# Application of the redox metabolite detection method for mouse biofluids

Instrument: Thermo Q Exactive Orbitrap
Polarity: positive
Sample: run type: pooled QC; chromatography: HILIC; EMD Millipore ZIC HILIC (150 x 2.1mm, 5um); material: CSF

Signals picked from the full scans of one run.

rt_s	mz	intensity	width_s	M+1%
709	181.122	2.7e4	13	-
709	184.949	2.5e4	11	-
709	183.138	2.3e4	11	-
709	169.086	1.9e4	31	-
709	258.967	1.9e4	11	-
709	127.050	1.9e4	13	-
712	310.086	6.7e4	13	-
712	224.979	4.3e4	18	-
712	126.055	4.1e4	53	-
712	183.965	3.8e4	18	-
712	202.997	3.4e4	15	-
712	580.322	3.0e4	24	-
712	153.127	2.8e4	125	-
712	183.101	2.6e4	33	-
712	244.190	2.5e4	48	-
712	158.913	2.2e4	11	-
712	197.154	2.0e4	11	-
712	137.071	1.9e4	11	-
714	260.001	8.1e4	20	-
714	240.956	5.3e4	18	-
714	239.922	5.1e4	13	-
714	218.974	4.9e4	18	-
714	284.869	4.6e4	13	-
714	167.081	4.3e4	107	-
714	116.053	3.9e4	216	-
714	180.894	3.7e4	20	-
714	362.211	3.0e4	18	-
714	199.930	2.9e4	11	-
714	198.896	2.9e4	11	-
714	236.985	2.7e4	13	-
714	312.167	2.7e4	22	-
714	221.008	2.7e4	11	-
714	157.122	2.5e4	20	-
714	206.067	2.4e4	42	-
714	468.389	2.3e4	31	-
714	111.117	2.3e4	15	-
714	448.349	1.9e4	11	-
714	193.159	1.8e4	9	-
716	244.023	4.1e4	15	-
716	223.945	3.9e4	13	-
716	204.913	3.8e4	18	-
716	132.102	3.0e4	13	-
716	125.038	2.9e4	9	-
716	123.080	2.5e4	48	-
716	445.119	2.4e4	13	-
716	238.888	2.2e4	13	-
718	384.077	4.7e4	18	-
718	127.075	3.3e4	15	-
718	122.096	1.7e4	11	-
720	180.110	3.4e4	18	-
720	386.080	3.3e4	15	-
720	277.179	1.8e4	11	-
720	100.039	1.7e4	13	-
723	297.057	5.4e4	26	-
723	174.998	4.1e4	35	-
723	140.118	3.1e4	33	-
723	424.362	3.0e4	72	-
723	253.179	2.8e4	79	-
723	278.011	2.6e4	22	-
723	358.980	2.5e4	18	-
723	570.456	2.5e4	18	-
723	614.482	2.1e4	13	-
723	252.123	2.1e4	18	-
723	188.129	2.1e4	13	-
723	128.071	1.9e4	9	-
723	225.196	1.6e4	15	-
725	236.998	4.7e4	26	-
725	98.984	3.5e4	20	-
725	130.933	2.5e4	20	-
725	125.038	2.4e4	20	-
725	274.040	2.4e4	11	-
725	227.200	1.9e4	13	-
727	256.030	3.0e4	22	-
727	240.142	2.9e4	42	-
727	296.926	2.5e4	11	-
727	220.133	2.4e4	18	-
727	122.060	2.2e4	31	-
727	215.164	2.1e4	24	-
729	318.967	6.8e4	24	-
729	221.003	3.3e4	24	-
729	349.929	3.1e4	22	-
729	214.180	2.8e4	66	-
729	295.951	2.7e4	15	-
729	190.050	2.6e4	33	-
729	251.046	2.6e4	22	-
729	198.112	2.4e4	22	-
729	197.017	2.3e4	28	-
729	400.253	2.2e4	18	-
729	345.050	2.2e4	13	-
731	302.989	5.3e4	24	-
731	301.955	3.6e4	20	-
731	312.167	3.5e4	109	-
731	261.120	3.2e4	20	-
731	521.381	3.1e4	130	-
731	154.086	2.5e4	50	-
731	464.144	2.5e4	24	-
731	297.960	2.4e4	11	-
731	185.154	2.3e4	11	-
731	336.310	2.2e4	18	-
731	193.159	2.1e4	13	-
734	283.957	9.3e4	22	-
734	320.001	8.2e4	22	-
734	409.183	3.7e4	90	-
734	464.940	3.6e4	18	-
734	359.079	3.2e4	11	-
734	472.339	3.2e4	11	-
734	512.415	2.9e4	22	-
734	220.177	2.9e4	96	-
734	255.008	2.8e4	24	-
734	278.974	2.7e4	18	-
734	488.300	2.5e4	33	-
734	343.912	2.4e4	13	-
734	237.169	2.1e4	20	-
734	158.118	1.8e4	9	-
734	72.081	1.7e4	9	-
734	189.148	1.7e4	15	-
736	434.140	5.8e4	15	-
736	416.373	4.0e4	209	-
736	284.991	3.6e4	18	-
736	156.077	3.5e4	48	-
736	229.235	3.1e4	116	-
736	138.055	3.0e4	90	-
736	437.345	2.9e4	101	-
736	457.157	2.7e4	20	-
736	205.155	2.7e4	15	-
736	150.027	2.6e4	50	-
736	384.938	2.6e4	20	-
736	157.122	2.5e4	11	-
736	305.268	2.4e4	31	-
736	363.923	2.3e4	15	-
736	250.051	2.3e4	24	-
736	431.383	2.1e4	9	-
736	456.122	2.0e4	9	-
736	127.112	2.0e4	11	-
736	372.065	1.8e4	22	-
736	361.365	1.6e4	9	-
738	383.904	3.4e4	18	-
738	296.985	3.1e4	24	-
738	526.431	2.9e4	35	-
738	122.096	2.4e4	11	-
738	223.096	2.1e4	9	-
740	440.943	3.3e4	20	-
740	394.352	3.0e4	22	-
740	570.456	2.7e4	35	-
740	220.925	2.6e4	57	-
740	425.287	2.6e4	18	-
740	109.101	2.4e4	24	-
740	252.159	2.4e4	11	-
740	180.159	2.1e4	9	-
740	275.257	2.1e4	9	-
740	112.039	2.0e4	13	-
740	196.105	1.9e4	9	-
740	220.133	1.9e4	11	-
740	156.102	1.7e4	11	-
742	145.170	3.7e4	81	-
742	124.040	3.4e4	116	-
742	218.988	3.3e4	9	-
742	327.252	3.2e4	39	-
742	102.091	2.9e4	109	-
742	111.055	2.6e4	46	-
742	374.062	2.6e4	15	-
742	173.154	2.6e4	55	-
742	175.112	2.5e4	31	-
742	280.104	2.5e4	83	-
742	128.071	2.3e4	18	-
742	309.226	2.1e4	13	-
742	234.148	2.1e4	20	-
742	158.117	1.8e4	11	-
742	577.412	1.7e4	13	-
745	164.930	4.8e4	136	-
745	444.331	3.2e4	55	-
745	131.085	2.5e4	59	-
745	255.008	2.0e4	11	-
745	185.117	2.0e4	11	-
745	168.138	1.8e4	9	-
745	236.113	1.8e4	13	-
745	129.066	1.7e4	11	-
747	304.299	2.9e4	22	-
747	708.487	2.4e4	9	-
747	185.092	2.4e4	28	-
747	238.180	2.1e4	18	-
749	185.154	2.6e4	11	-
749	172.097	2.3e4	35	-
749	280.162	2.3e4	13	-
749	193.122	2.3e4	9	-
749	178.122	2.3e4	9	-
749	222.112	2.2e4	11	-
749	75.093	2.0e4	13	-
749	226.097	1.9e4	11	-
749	154.050	1.7e4	18	-
751	223.063	2.8e4	13	-
751	186.185	2.8e4	26	-
751	139.075	2.5e4	13	-
751	351.937	2.2e4	13	-
751	181.122	2.2e4	28	-
751	217.950	2.2e4	22	-
753	186.149	3.9e4	145	-
753	124.041	3.8e4	57	-
753	148.025	3.6e4	92	-
753	83.060	3.4e4	77	-
753	140.118	2.7e4	46	-
753	614.481	2.6e4	26	-
753	74.060	2.6e4	24	-
753	101.060	2.3e4	103	-
753	160.181	2.3e4	11	-
753	123.080	2.1e4	9	-
753	109.101	2.1e4	9	-
753	247.226	2.0e4	9	-
753	217.107	2.0e4	9	-
753	237.169	1.9e4	26	-
753	268.190	1.8e4	22	-
755	298.187	7.7e4	22	-
755	526.431	3.7e4	35	-
755	327.077	2.9e4	243	-
755	221.003	2.5e4	13	-
755	225.196	2.5e4	28	-
755	252.123	2.2e4	9	-
755	417.039	2.2e4	20	-
755	520.435	2.0e4	9	-
755	449.366	1.8e4	18	-
755	127.112	1.8e4	11	-
755	372.065	1.7e4	9	-
755	472.339	1.7e4	11	-
758	535.264	3.3e4	68	-
758	190.050	2.5e4	20	-
758	180.044	2.3e4	22	-
758	122.096	2.3e4	13	-
758	230.175	2.1e4	9	-
758	448.349	1.8e4	9	-
760	164.128	6.3e4	37	-
760	685.202	2.7e4	35	-
760	236.112	2.5e4	13	-
760	206.067	2.2e4	31	-
762	277.179	2.4e4	26	-
762	101.071	2.3e4	53	-
762	226.097	2.2e4	13	-
762	311.944	1.8e4	9	-
764	175.112	2.9e4	13	-
764	183.138	2.5e4	11	-
764	322.909	2.2e4	9	-
764	355.284	1.9e4	9	-
764	123.080	1.9e4	11	-
764	120.089	1.9e4	9	-
764	332.005	1.8e4	22	-
766	251.046	2.9e4	20	-
766	226.159	2.7e4	28	-
766	117.102	2.5e4	50	-
769	200.164	5.0e4	132	-
769	394.352	3.3e4	26	-
769	138.091	3.1e4	68	-
769	166.097	2.9e4	79	-
769	374.062	2.9e4	11	-
769	415.009	2.7e4	11	-
769	305.268	2.3e4	26	-
769	317.149	2.2e4	13	-
771	121.040	4.3e4	191	-
771	115.087	3.5e4	22	-
771	177.039	3.3e4	9	-
771	185.092	3.1e4	11	-
771	182.165	2.7e4	35	-
771	160.181	2.5e4	13	-
771	252.123	2.5e4	18	-
771	362.210	2.4e4	13	-
771	230.139	2.3e4	18	-
771	449.366	2.1e4	22	-
771	364.136	1.8e4	24	-
773	116.071	9.1e4	22	-
773	133.097	7.2e4	20	-
773	327.252	3.1e4	24	-
773	157.122	2.8e4	33	-
773	424.363	2.6e4	24	-
773	203.143	2.3e4	11	-
773	203.007	2.3e4	9	-
773	189.148	2.2e4	31	-
773	274.994	2.2e4	31	-
773	74.060	2.1e4	11	-
773	168.138	1.9e4	13	-
775	82.014	5.1e4	429	-
775	557.246	4.3e4	146	-
775	493.349	3.9e4	59	-
775	166.107	3.4e4	20	-
775	120.044	3.2e4	74	-
775	570.456	2.3e4	9	-
775	464.143	2.3e4	35	-
775	268.190	2.2e4	33	-
775	172.141	2.0e4	22	-
777	98.984	3.9e4	37	-
777	520.104	3.7e4	18	-
777	418.961	3.7e4	22	-
777	197.008	3.5e4	57	-
777	74.094	3.2e4	44	-
777	347.071	2.7e4	11	-
777	220.133	2.6e4	26	-
777	125.096	2.5e4	31	-
777	154.086	2.5e4	31	-
777	222.112	2.5e4	18	-
777	190.050	2.5e4	11	-
777	266.914	2.4e4	9	-
777	111.055	2.3e4	9	-
777	366.066	2.3e4	24	-
777	170.117	2.2e4	59	-
777	171.959	2.0e4	24	-
777	240.096	2.0e4	13	-
777	185.117	1.7e4	9	-
780	179.064	3.1e4	35	-
780	372.065	2.8e4	31	-
780	460.268	2.7e4	28	-
780	226.159	2.7e4	39	-
780	211.169	2.6e4	59	-
780	425.287	2.1e4	18	-
780	139.075	2.0e4	42	-
780	280.162	1.9e4	9	-
780	180.159	1.9e4	15	-
782	173.165	3.8e4	153	-
782	123.080	3.0e4	15	-
782	150.027	2.5e4	9	-
782	158.117	2.3e4	42	-
782	122.060	2.1e4	15	-
784	100.024	3.8e4	310	-
784	244.190	3.3e4	85	-
784	102.091	2.5e4	31	-
784	759.220	2.3e4	20	-
784	156.102	1.9e4	24	-
784	210.196	1.8e4	13	-
786	118.068	2.4e4	15	-
786	226.097	2.3e4	20	-
786	197.154	2.3e4	24	-
786	186.185	2.2e4	35	-
786	612.181	2.0e4	11	-
786	215.164	1.9e4	15	-
786	314.146	1.9e4	9	-
786	457.157	1.9e4	15	-
788	252.159	3.7e4	81	-
788	322.909	2.6e4	22	-
788	260.912	2.4e4	48	-
788	362.210	2.3e4	13	-
788	186.912	2.3e4	9	-
788	200.201	1.8e4	15	-
790	685.201	2.4e4	11	58
790	181.122	2.1e4	15	-
790	127.112	2.0e4	28	-
790	225.196	1.9e4	11	-
790	332.005	1.9e4	26	-
793	256.263	3.6e4	48	-
793	238.180	3.0e4	139	-
793	280.104	2.4e4	44	-
793	125.107	2.3e4	20	-
795	214.032	4.8e4	126	-
795	493.349	3.2e4	24	-
795	332.998	2.9e4	42	-
795	183.101	2.9e4	68	-
795	512.415	2.6e4	13	-
795	445.119	2.4e4	61	-
795	83.060	2.4e4	13	-
795	166.107	2.2e4	11	-
795	142.086	1.8e4	11	-
795	160.181	1.8e4	9	-
797	189.134	3.5e4	24	-
797	178.035	3.4e4	31	-
797	198.112	3.2e4	37	-
797	90.091	2.7e4	37	-
797	261.120	2.4e4	39	-
797	109.101	2.4e4	44	-
797	75.093	2.1e4	11	-
797	344.891	1.9e4	13	-
797	220.925	1.8e4	9	-
799	144.102	3.0e4	18	-
799	223.063	2.5e4	44	-
799	112.039	2.3e4	42	-
799	277.179	2.3e4	18	-
799	106.086	2.0e4	13	-
799	378.900	1.9e4	11	-
799	164.920	1.8e4	18	-
801	169.122	4.3e4	63	-
801	236.112	2.7e4	39	-
801	180.110	2.3e4	39	-
801	237.169	2.2e4	20	-
801	322.909	2.1e4	11	-
801	194.154	2.1e4	9	-
801	200.201	2.0e4	9	-
801	417.039	2.0e4	11	-
801	212.986	1.9e4	9	-
801	118.068	1.9e4	11	-
801	128.071	1.8e4	28	-
804	358.979	2.6e4	18	-
804	685.201	2.5e4	15	-
804	374.062	2.4e4	28	-
804	460.268	2.4e4	26	-
804	425.287	2.4e4	13	-
804	280.162	2.3e4	18	-
804	234.148	2.2e4	15	-
804	304.899	1.8e4	11	-
804	187.133	1.7e4	15	-
806	130.933	4.1e4	273	-
806	74.099	2.6e4	11	-
806	175.112	2.5e4	18	-
806	178.123	2.5e4	53	-
806	111.055	2.1e4	11	-
806	614.482	1.8e4	20	-
808	137.984	4.0e4	285	-
